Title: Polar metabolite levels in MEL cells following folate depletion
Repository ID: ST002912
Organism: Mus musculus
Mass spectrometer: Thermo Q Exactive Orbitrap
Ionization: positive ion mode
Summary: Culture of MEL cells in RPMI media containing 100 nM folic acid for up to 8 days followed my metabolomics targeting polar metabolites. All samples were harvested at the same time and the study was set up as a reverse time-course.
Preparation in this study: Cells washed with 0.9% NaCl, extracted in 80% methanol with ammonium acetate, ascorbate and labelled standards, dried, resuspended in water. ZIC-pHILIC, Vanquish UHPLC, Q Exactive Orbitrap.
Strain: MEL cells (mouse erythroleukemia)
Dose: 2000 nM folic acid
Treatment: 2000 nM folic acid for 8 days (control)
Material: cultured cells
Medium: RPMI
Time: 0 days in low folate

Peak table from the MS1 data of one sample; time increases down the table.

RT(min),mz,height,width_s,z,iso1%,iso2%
10.23,300.216,5.2e4,7,-,-,-
10.24,256.094,1.9e5,25,-,-,-
10.26,315.058,7.7e5,13,1,15,-
10.26,625.115,7.7e5,14,1,22,-
10.26,340.028,4.8e5,24,1,11,-
10.26,428.179,3.0e5,10,1,7,-
10.26,755.141,2.8e5,14,-,-,-
10.26,158.154,1.8e5,531,-,-,-
10.26,182.165,1.7e5,67,-,-,-
10.26,292.103,1.6e5,14,-,-,-
10.26,431.384,1.6e5,171,-,-,-
10.26,181.083,1.6e5,9,-,-,-
10.26,325.043,1.5e5,10,-,-,-
10.26,168.138,1.5e5,250,-,-,-
10.26,172.072,1.3e5,11,-,-,-
10.26,258.037,1.2e5,10,-,-,-
10.26,337.041,1.1e5,7,-,-,-
10.26,608.140,9.9e4,14,-,-,-
10.26,209.077,9.8e4,53,-,-,-
10.26,393.290,9.0e4,261,-,-,-
10.26,300.084,8.1e4,9,-,-,-
10.26,254.175,8.0e4,21,-,-,-
10.26,150.113,7.8e4,14,-,-,-
10.26,312.059,7.7e4,7,-,-,-
10.26,228.232,7.5e4,244,-,-,-
10.26,364.137,7.4e4,16,-,-,-
10.26,409.183,7.2e4,21,-,-,-
10.26,275.052,7.0e4,7,-,-,-
10.26,103.956,6.6e4,48,-,-,-
10.26,400.243,5.7e4,5,-,-,-
10.26,358.980,5.6e4,32,-,-,-
10.26,283.190,5.6e4,11,-,-,-
10.26,352.320,5.5e4,16,-,-,-
10.26,346.259,5.3e4,11,-,-,-
10.28,422.036,5.7e5,14,1,11,-
10.28,255.047,1.3e5,10,-,-,-
10.28,437.345,6.6e4,106,-,-,-
10.30,166.071,5.2e5,18,-,-,-
10.30,144.066,3.1e5,21,-,-,-
10.30,172.116,2.5e5,251,-,-,-
10.30,279.159,2.5e5,261,-,-,-
10.30,168.065,2.4e5,16,-,-,-
10.30,274.092,1.9e5,13,1,7,-
10.30,652.052,1.9e5,18,-,-,-
10.30,646.042,1.7e5,14,-,-,-
10.30,572.068,1.4e5,14,-,-,-
10.30,239.148,1.2e5,397,-,-,-
10.30,653.146,1.1e5,14,-,-,-
10.30,791.154,1.1e5,9,-,-,-
10.30,148.097,8.7e4,53,-,-,-
10.30,358.201,7.5e4,18,-,-,-
10.30,332.156,6.8e4,9,-,-,-
10.30,438.379,6.6e4,99,-,-,-
10.30,371.327,6.2e4,7,-,-,-
10.32,405.009,4.6e5,15,1,14,-
10.34,286.103,1.2e5,42,-,-,-
10.34,70.065,1.1e5,14,-,-,-
10.34,325.062,9.3e4,10,-,-,-
10.34,316.284,7.7e4,51,-,-,-
10.34,259.238,6.0e4,44,-,-,-
10.34,322.017,5.9e4,11,-,-,-
10.34,279.093,5.6e4,11,-,-,-
10.34,248.982,5.2e4,9,-,-,-
10.38,171.005,4.3e5,14,-,-,-
10.38,112.051,1.1e5,18,-,-,-
10.38,188.032,1.1e5,14,-,-,-
10.38,126.055,1.0e5,30,-,-,-
10.38,637.136,7.7e4,14,-,-,-
10.38,761.586,6.0e4,16,-,-,-
10.38,292.141,5.6e4,7,-,-,-
10.42,868.138,3.1e5,16,1,31,-
10.42,282.035,2.0e5,11,-,-,-
10.42,409.139,1.7e5,26,1,7,-
10.42,173.021,1.0e5,9,-,-,-
10.42,192.987,9.9e4,9,-,-,-
10.42,259.164,9.8e4,9,-,-,-
10.42,242.042,8.5e4,9,-,-,-
10.42,407.096,8.5e4,9,-,-,-
10.42,252.108,7.6e4,26,-,-,-
10.42,290.269,7.1e4,24,-,-,-
10.42,347.228,6.5e4,7,-,-,-
10.42,164.128,5.9e4,9,-,-,-
10.46,191.066,3.0e5,18,-,-,-
10.46,365.113,9.3e4,13,-,-,-
10.46,227.175,7.2e4,51,-,-,-
10.46,176.103,5.6e4,14,-,-,-
10.46,166.107,5.3e4,35,-,-,-
10.46,576.410,5.3e4,23,-,-,-
10.47,258.662,1.9e5,28,-,-,-
10.47,361.135,5.8e4,34,-,-,-
10.49,276.119,5.5e5,14,1,12,-
10.49,708.512,9.5e4,97,-,-,-
10.49,246.133,7.4e4,39,-,-,-
10.49,263.106,6.9e4,24,-,-,-
10.49,158.081,6.8e4,55,-,-,-
10.49,284.085,5.7e4,9,-,-,-
10.49,401.061,5.2e4,7,-,-,-
10.53,492.008,1.9e5,14,-,-,-
10.53,513.977,1.6e5,13,1,20,8
10.53,297.084,1.2e5,13,-,-,-
